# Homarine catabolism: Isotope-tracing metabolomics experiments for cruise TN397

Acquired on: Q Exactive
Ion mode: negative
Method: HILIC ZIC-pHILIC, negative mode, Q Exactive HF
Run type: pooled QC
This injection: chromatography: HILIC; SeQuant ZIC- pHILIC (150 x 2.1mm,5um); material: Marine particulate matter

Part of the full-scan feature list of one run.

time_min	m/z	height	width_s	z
14.81	232.874	3.0e5	11	-
14.84	123.657	2.2e5	7	-
14.87	124.051	5.0e5	58	-
14.87	96.870	3.6e5	9	-
14.89	121.051	5.8e5	6	-
14.89	123.055	5.0e5	226	-
14.89	97.040	4.2e5	16	-
14.89	147.067	3.9e5	13	-
14.89	61.004	2.4e5	20	-
14.89	76.969	2.1e5	34	-
14.90	315.865	2.0e5	10	-
14.92	249.977	3.2e5	46	-
14.97	74.993	3.0e5	7	-
14.97	138.066	2.9e5	13	-
14.98	130.040	5.3e5	71	-
14.98	121.040	3.3e5	6	-
14.98	144.056	2.0e5	12	-
14.98	101.060	2.0e5	25	-
14.98	137.035	1.7e5	17	-
14.98	133.040	1.2e5	14	-
15.00	118.941	5.0e5	14	-
15.00	213.073	1.9e5	5	-
15.00	149.046	1.9e5	5	-
15.02	146.072	2.2e5	10	-
15.02	146.035	1.9e5	5	-
15.02	111.019	1.9e5	63	-
15.02	96.056	1.8e5	8	-
15.02	127.050	1.4e5	9	-
15.03	135.944	1.4e5	18	-
15.05	116.024	1.9e5	11	-
15.06	115.039	1.3e5	131	-
15.09	61.036	1.8e5	6	-
15.09	154.965	1.6e5	11	-
15.09	255.233	1.4e5	35	-
15.09	103.998	1.2e5	4	-
15.09	61.027	8.5e4	30	-
15.09	123.704	6.2e4	8	-
15.13	115.014	6.7e4	10	-
15.14	470.885	5.2e4	6	-
15.14	315.866	4.5e4	7	-
15.16	214.080	7.7e4	33	-
15.17	61.004	1.3e5	16	-
15.17	92.032	1.2e5	12	-
15.17	185.083	1.1e5	8	-
15.17	158.072	8.3e4	9	-
15.17	191.057	7.8e4	8	-
15.17	132.020	7.3e4	14	-
15.17	148.062	5.4e4	23	-
15.17	143.036	4.9e4	24	-
15.17	121.059	4.7e4	8	-
15.19	111.008	6.6e4	19	-
15.19	61.043	6.3e4	13	-
15.21	133.013	6.1e4	23	-
15.22	184.976	1.8e5	10	-
15.22	97.010	6.8e4	5	-
15.22	228.070	4.2e4	36	-
15.29	82.960	5.0e4	52	-
15.30	191.019	3.2e5	19	-
15.32	68.024	4.9e4	11	-
15.37	128.967	1.2e5	13	-
15.38	61.037	5.8e4	8	-
15.40	125.071	4.8e4	15	-
15.41	97.972	4.8e4	21	-
15.43	213.089	5.4e4	9	-
15.43	169.051	5.3e4	55	-
15.43	93.028	5.0e4	8	-
15.43	84.044	4.7e4	20	-
15.46	61.010	5.4e4	22	-
15.46	99.055	4.7e4	11	-
15.46	149.054	4.3e4	11	-
15.48	61.004	1.1e5	11	-
15.49	238.879	5.2e4	25	-
15.51	189.040	7.2e4	8	-
15.51	158.035	4.4e4	16	-
15.56	173.009	8.2e4	7	-
15.56	213.074	7.1e4	16	-
15.56	129.018	4.3e4	10	-
15.60	213.089	6.0e4	8	-
15.64	205.160	6.0e4	33	-
15.65	199.074	4.6e4	23	-
15.67	111.008	4.5e4	8	-
15.68	84.044	4.7e4	17	-
15.70	95.979	1.6e5	61	-
15.70	61.027	8.0e4	14	-
15.70	61.037	5.9e4	16	-
15.70	211.074	4.7e4	11	-
15.72	175.024	3.8e5	11	-
15.72	210.908	6.5e4	35	-
15.72	194.931	5.1e4	31	-
15.75	82.029	5.6e5	45	-
15.75	207.089	5.2e4	9	-
15.78	237.124	7.4e4	55	-
15.78	203.094	5.6e4	62	-
15.80	61.036	1.1e5	25	-
15.80	108.044	4.7e4	43	-
15.81	209.009	5.7e4	11	-
15.81	94.992	4.3e4	14	-
15.83	61.001	5.2e5	45	-
15.83	176.082	5.6e4	59	-
15.84	76.987	2.8e5	12	-
15.86	61.026	7.7e4	19	-
15.86	112.014	5.7e4	84	-
15.88	238.870	8.1e4	12	-
15.88	239.872	5.1e4	13	-
15.89	176.932	7.5e4	48	-
15.89	113.023	4.8e4	24	-
15.89	242.873	4.5e4	11	-
15.91	240.871	1.0e5	13	-
15.91	228.089	6.7e4	24	-
15.91	68.024	4.2e4	6	-
15.94	237.871	7.4e4	13	-
15.94	94.040	6.6e4	28	-
15.94	234.872	5.9e4	13	-
15.96	236.870	5.2e4	13	-
15.97	162.893	4.7e4	13	-
15.99	122.035	5.0e5	8	1
15.99	105.045	5.0e5	24	-
15.99	107.024	3.5e5	14	-
15.99	116.024	1.8e5	100	-
15.99	214.080	7.1e4	30	-
15.99	117.020	6.9e4	7	-
15.99	213.089	5.5e4	17	-
15.99	96.019	5.3e4	58	-
15.99	164.065	5.2e4	11	-
15.99	96.044	5.1e4	58	-
15.99	180.077	4.6e4	33	-
16.00	191.057	6.2e4	18	-
16.02	116.928	3.9e5	8	-
16.04	118.004	5.3e4	29	-
16.04	199.062	4.2e4	16	-
16.06	99.008	4.7e4	19	-
16.07	97.972	5.6e4	10	-
16.07	99.055	4.9e4	25	-
16.09	82.040	5.5e5	11	-
16.09	76.987	3.1e5	4	-
16.09	61.010	5.3e4	32	-
16.10	61.004	8.5e4	11	-
16.10	61.027	8.2e4	24	-
16.10	107.037	6.4e4	6	-
16.10	141.066	4.9e4	4	-
16.12	121.059	4.9e4	47	-
16.14	150.959	4.7e4	22	-
16.15	61.043	4.4e4	27	-
16.20	213.074	6.7e4	17	-
16.22	97.040	2.7e5	6	-
16.22	80.011	5.6e4	6	-
16.23	166.054	1.9e5	157	-
16.28	172.957	6.6e4	72	-
16.30	117.020	8.3e4	11	-
16.30	122.071	4.8e4	26	-
16.31	61.001	4.7e5	10	-
16.31	144.056	1.5e5	29	-
16.33	176.082	5.5e4	9	-
16.34	61.036	1.0e5	21	-
16.34	61.027	6.5e4	15	-
16.36	123.030	4.9e4	26	-
16.40	68.024	5.2e4	32	-
16.42	61.017	4.8e5	4	-
16.42	61.004	1.2e5	12	-
16.42	94.963	4.9e4	14	-
16.45	155.045	4.4e4	27	-
16.47	97.972	4.8e4	32	-
16.47	80.024	4.8e4	18	-
16.48	80.964	5.9e5	7	-
16.48	105.045	4.9e5	5	-
16.48	107.024	3.6e5	51	-
16.48	143.035	7.7e4	25	-
16.48	211.074	5.0e4	30	-
16.48	93.028	4.5e4	31	-
16.50	107.037	6.6e4	7	-
16.50	199.074	4.8e4	6	-
16.51	99.055	4.6e4	28	-
16.53	196.063	5.3e4	41	-
16.55	214.081	6.3e4	20	-
16.58	176.046	6.3e4	45	-
16.58	84.044	6.0e4	53	-
16.59	157.011	6.0e4	63	-
16.62	92.959	5.3e4	143	-
16.65	134.894	3.8e5	35	-
16.65	98.955	3.4e5	4	-
16.65	76.990	1.7e5	120	-
16.65	78.918	1.2e5	13	-
16.65	136.891	1.2e5	13	-
16.65	61.027	7.2e4	19	-
16.65	180.077	7.2e4	10	-
16.69	61.001	4.3e5	7	-
16.69	169.051	6.0e4	15	-
16.70	105.045	4.9e5	16	-
16.70	95.979	1.4e5	160	-
16.70	149.035	4.5e4	15	-
16.73	135.038	4.5e4	18	-
16.75	141.066	4.3e4	34	-
16.78	122.035	5.2e5	54	-
16.78	205.073	6.1e4	29	-
16.78	176.057	5.8e4	23	-
16.78	154.061	5.4e4	39	-
16.78	164.065	5.3e4	8	-
16.78	66.017	5.1e4	13	-
16.78	158.993	4.7e4	9	-
16.78	213.089	4.6e4	7	-
16.79	137.054	5.1e4	12	-
16.79	61.009	4.6e4	27	-
16.83	61.017	5.2e5	7	-
16.83	61.004	1.0e5	27	-
16.83	159.030	4.7e4	17	-
16.84	99.055	5.4e4	7	-
16.84	94.992	4.7e4	34	-
16.84	96.044	4.5e4	36	-
16.86	61.018	3.7e5	4	-
16.89	113.023	4.4e4	14	-
16.90	150.959	4.4e4	9	-
16.92	115.006	5.0e4	17	-
16.92	93.000	4.4e4	21	-
16.95	97.972	4.8e4	7	-
16.97	81.045	5.8e5	68	-
16.97	117.928	1.3e5	50	-
16.97	97.003	6.0e4	41	-
16.97	96.019	6.0e4	13	-
16.98	61.043	5.1e4	24	-
16.98	118.004	5.0e4	21	-
16.98	164.065	4.4e4	5	-
17.01	132.039	4.6e4	22	-
17.03	107.024	3.7e5	31	-
17.03	99.008	5.6e4	19	-
17.03	131.044	5.5e4	10	-
17.03	112.051	5.1e4	23	-
17.06	61.001	4.6e5	8	-
17.06	188.094	4.6e4	21	-
17.06	141.030	4.6e4	30	-
17.06	123.067	4.5e4	9	-
17.07	158.072	6.7e4	19	-
17.07	237.089	4.2e4	18	-
17.09	126.019	4.2e4	11	-
17.11	107.037	7.6e4	9	-
17.11	85.003	5.4e4	35	-
17.11	164.939	4.5e4	59	-
17.11	162.030	4.5e4	31	-
17.11	99.055	4.2e4	21	-
17.11	83.032	4.2e4	9	-
17.12	192.972	5.2e4	10	-
17.12	122.071	4.7e4	27	-
17.14	100.039	1.3e5	181	-
17.14	68.024	5.1e4	17	-
17.14	171.138	4.5e4	32	-
17.14	61.008	4.2e4	7	-
17.15	81.045	5.5e5	91	-
17.15	122.035	5.3e5	12	-
17.15	76.987	3.8e5	7	-
17.15	61.998	1.4e5	26	-
17.15	194.906	1.2e5	50	-
17.15	85.040	7.0e4	7	-
17.15	80.024	6.3e4	14	-
17.15	213.088	4.6e4	13	-
17.17	90.009	3.3e5	12	-
17.17	100.985	1.4e5	152	-
17.17	117.020	1.1e5	5	-
17.17	61.027	9.6e4	35	-
17.17	115.014	7.9e4	16	-
17.17	177.041	5.0e4	27	-
17.17	255.100	4.9e4	5	-
17.18	61.004	1.2e5	5	-
17.18	129.030	1.0e5	21	-
17.18	117.045	6.7e4	22	-
17.18	82.960	6.2e4	55	-
17.18	164.057	5.3e4	9	-
17.18	167.057	4.8e4	25	-
17.18	139.062	4.5e4	14	-
17.21	99.925	5.5e4	43	-
17.23	209.009	3.0e5	10	1
17.23	165.019	1.4e5	9	-
17.23	213.074	6.6e4	6	-
17.25	61.017	3.2e5	8	-
17.25	205.160	6.0e4	86	-
17.25	165.041	4.5e4	40	-
17.28	155.036	5.3e4	73	-
17.28	125.071	4.6e4	112	-
17.29	61.043	5.4e4	26	-
17.29	61.009	4.7e4	15	-
17.32	105.045	5.4e5	35	-
17.32	118.040	4.7e5	96	-
17.32	148.062	6.9e4	22	-
17.32	149.035	6.7e4	21	-
17.32	158.055	6.7e4	9	-
17.32	119.035	6.5e4	22	-
17.32	243.100	6.3e4	21	-
17.32	188.094	5.8e4	5	-
17.32	241.085	5.1e4	7	-
17.32	185.046	4.6e4	8	-
17.32	135.039	4.3e4	19	-
17.34	119.024	1.8e5	77	-
17.34	216.089	1.1e5	9	-
17.34	172.051	5.1e4	22	-
17.34	94.963	5.0e4	23	-
17.34	168.041	4.7e4	6	-
17.34	199.062	4.4e4	19	-
17.36	108.044	4.8e4	40	-
17.40	272.925	5.5e4	49	-
17.40	61.009	5.5e4	9	-
17.40	123.030	4.7e4	9	-
17.42	214.934	6.6e4	27	-
17.42	213.074	6.1e4	8	-
17.42	149.054	5.6e4	52	-
17.42	153.066	4.8e4	12	-
17.46	194.906	1.3e5	16	-
17.46	117.928	1.3e5	14	-
17.46	214.081	6.4e4	33	-
17.46	141.066	4.8e4	16	-
17.48	61.002	2.5e5	4	-
17.48	114.933	7.4e4	17	-
17.48	82.960	6.3e4	81	-
17.48	93.020	5.7e4	23	-
17.48	96.019	5.2e4	53	-
17.48	99.925	4.9e4	12	-
17.48	118.926	4.8e4	9	-
17.51	134.894	2.5e5	13	-
17.51	176.083	5.9e4	27	-
17.51	155.036	4.7e4	14	-
17.53	61.036	7.1e4	14	-
17.53	203.094	6.0e4	27	-
17.53	68.024	5.3e4	47	-
17.56	196.063	4.4e4	25	-
17.57	213.074	7.9e4	19	-
17.57	108.044	5.6e4	8	-
17.60	61.027	7.2e4	26	-
17.60	169.051	5.6e4	35	-
17.62	61.036	7.3e4	26	-
17.62	99.055	5.0e4	16	-
17.65	61.017	5.5e5	32	-
17.65	76.987	4.3e5	4	-
17.65	172.051	4.8e4	35	-
17.65	80.024	4.2e4	8	-
17.67	230.105	4.6e4	16	-
17.68	61.017	5.0e5	8	-
17.68	228.070	5.0e4	49	-
17.68	208.950	4.7e4	15	-
17.70	61.037	6.7e4	12	-
17.70	180.077	5.3e4	33	-
17.70	141.030	4.4e4	36	-
17.73	112.936	1.8e5	9	-
17.73	149.035	6.9e4	10	-
17.73	115.006	5.7e4	41	-
17.73	177.041	5.3e4	36	-
17.73	93.019	4.2e4	7	-
17.74	61.027	8.2e4	20	-
17.74	92.959	5.1e4	6	-
17.78	136.939	1.6e5	15	-
17.78	94.040	7.6e4	93	-
17.78	152.917	6.8e4	15	-
17.78	121.059	5.3e4	68	-
17.78	162.030	4.4e4	33	-
17.78	124.059	4.4e4	17	-
17.79	211.074	5.0e4	35	-
17.81	61.001	2.0e5	5	-
17.82	107.024	4.2e5	27	-
17.82	155.036	6.5e4	16	-
17.82	147.056	6.1e4	30	-
17.82	108.044	5.3e4	12	-
17.82	93.020	5.2e4	8	-
17.82	164.065	5.2e4	12	-
17.84	159.030	6.6e4	23	-
17.84	149.962	6.0e4	42	-
17.84	222.930	5.6e4	69	-
17.87	115.039	1.3e5	71	-
17.87	164.939	5.3e4	32	-
17.88	61.005	8.2e4	10	-
17.88	61.010	6.8e4	19	-
17.88	118.941	5.1e4	19	-
17.92	111.019	2.0e5	112	-
17.92	203.094	5.8e4	5	-
17.92	92.959	5.7e4	7	-
17.92	188.094	4.8e4	18	-
17.92	153.030	4.3e4	11	-
17.93	82.029	5.5e5	11	-
17.93	61.043	5.0e4	26	-
17.93	114.055	4.3e4	21	-
17.95	96.959	4.9e5	4	-
17.99	132.039	4.3e4	6	-
18.01	61.010	6.2e4	24	-
18.02	103.039	5.3e4	8	-
18.02	99.055	5.2e4	11	-
18.04	176.046	7.3e4	23	-
18.04	150.959	5.6e4	21	-
18.04	96.044	5.4e4	93	-
18.04	272.925	5.4e4	8	-
18.04	149.054	4.9e4	24	-
18.06	61.036	7.3e4	15	-
18.07	228.070	4.4e4	7	-
18.12	155.036	4.4e4	7	-
18.15	61.027	9.7e4	13	-
18.15	118.941	6.4e4	10	-
18.15	155.045	5.9e4	21	-
18.15	172.051	5.2e4	15	-
18.15	211.074	4.8e4	10	-
18.15	172.070	4.7e4	21	-
18.15	85.003	4.5e4	10	-
18.15	112.051	4.4e4	30	-
18.15	132.039	4.4e4	12	-
18.15	135.038	4.2e4	13	-
18.16	61.036	1.1e5	8	-
18.18	190.918	4.7e4	17	-
